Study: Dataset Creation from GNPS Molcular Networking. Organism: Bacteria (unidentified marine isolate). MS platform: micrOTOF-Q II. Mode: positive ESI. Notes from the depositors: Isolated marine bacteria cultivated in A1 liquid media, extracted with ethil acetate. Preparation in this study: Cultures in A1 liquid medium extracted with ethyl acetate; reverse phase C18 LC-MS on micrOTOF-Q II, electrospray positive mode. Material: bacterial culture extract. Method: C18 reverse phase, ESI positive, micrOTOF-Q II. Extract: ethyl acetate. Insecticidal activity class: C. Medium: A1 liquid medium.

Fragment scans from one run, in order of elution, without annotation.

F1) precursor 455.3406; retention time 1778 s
305.2435 100
413.1813 93
273.0257 61
414.1789 27
306.2509 15
119.0786 15
91.0469 11
133.0808 9
285.2737 9
310.1942 8
301.2297 8
439.3453 8
353.2152 7
415.1949 7

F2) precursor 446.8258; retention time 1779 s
393.3755 100
291.2097 85
392.3598 84
408.3288 56
379.2927 54
107.0836 52
345.3566 51
279.1999 48
295.2250 48
290.1956 47
411.4179 46
410.3773 45
109.0637 44
273.1764 44

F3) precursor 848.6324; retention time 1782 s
848.6212 100
832.5865 52
833.5975 30
831.6171 27
355.0547 9
113.0564 7
324.6556 7
339.7106 6
834.6436 6
654.3985 6
304.0899 6
301.7008 6
845.0480 5
332.7349 5

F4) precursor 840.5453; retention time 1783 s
840.5483 100
91.0480 17
163.0738 13
92.0448 12
291.2191 9
423.3071 9
292.2272 9
121.0764 8
825.5406 8
358.7565 7
342.3022 6
337.2547 6
315.2438 5
99.0760 5

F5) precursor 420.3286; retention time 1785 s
171.1369 100
101.0566 44
295.2303 37
365.3052 31
277.2086 18
366.3084 17
302.1039 14
109.0978 14
278.2149 13
347.2910 12
420.3234 12
418.1284 8
387.2495 8
127.1084 8

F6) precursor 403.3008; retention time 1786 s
295.2229 100
365.3009 47
91.0491 36
296.2318 34
330.3096 31
277.2013 30
95.0885 28
288.2756 28
283.2542 25
260.2368 23
401.3379 23
109.0937 22
360.9531 21
361.0701 20

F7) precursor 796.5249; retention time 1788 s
796.5173 100
391.1987 75
355.2608 38
781.5547 23
251.0477 20
745.5356 19
392.2104 13
763.5464 12
782.5672 11
409.3180 7
252.0471 6
356.2612 6
727.5244 5
783.5754 5

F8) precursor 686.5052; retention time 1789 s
481.3448 100
673.4852 71
357.1467 70
686.4974 63
355.2122 63
539.3925 41
669.4691 26
335.2508 24
358.1430 22
337.1942 22
269.1693 19
684.5234 12
331.2626 12
291.2263 10

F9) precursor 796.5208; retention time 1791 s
796.5181 100
391.1991 45
355.2617 24
251.0464 14
781.5573 14
392.2085 8
745.5423 6
356.2709 6
163.0735 5
782.5537 5
121.0614 5
291.2343 4
763.5415 4
764.5552 4

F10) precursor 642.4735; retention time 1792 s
642.4819 100
103.0355 37
625.4457 35
331.2588 26
629.4656 19
329.2958 19
495.3614 19
626.4460 18
311.1912 17
437.3226 17
429.2308 16
355.2066 15
291.2315 15
349.2753 13

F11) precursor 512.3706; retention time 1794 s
477.3364 100
341.2853 85
323.2738 53
512.3757 45
459.3203 41
478.3346 28
461.3401 20
342.2823 20
105.0658 12
324.2763 12
325.2829 11
460.3239 10
107.0826 10
119.0798 8

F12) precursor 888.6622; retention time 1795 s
501.3295 100
291.2275 90
117.0820 77
716.4015 72
448.3160 71
278.1648 68
392.2122 68
392.0794 67
884.0931 67
517.2956 66
101.0563 65
284.1091 63
425.8027 63
492.4833 62
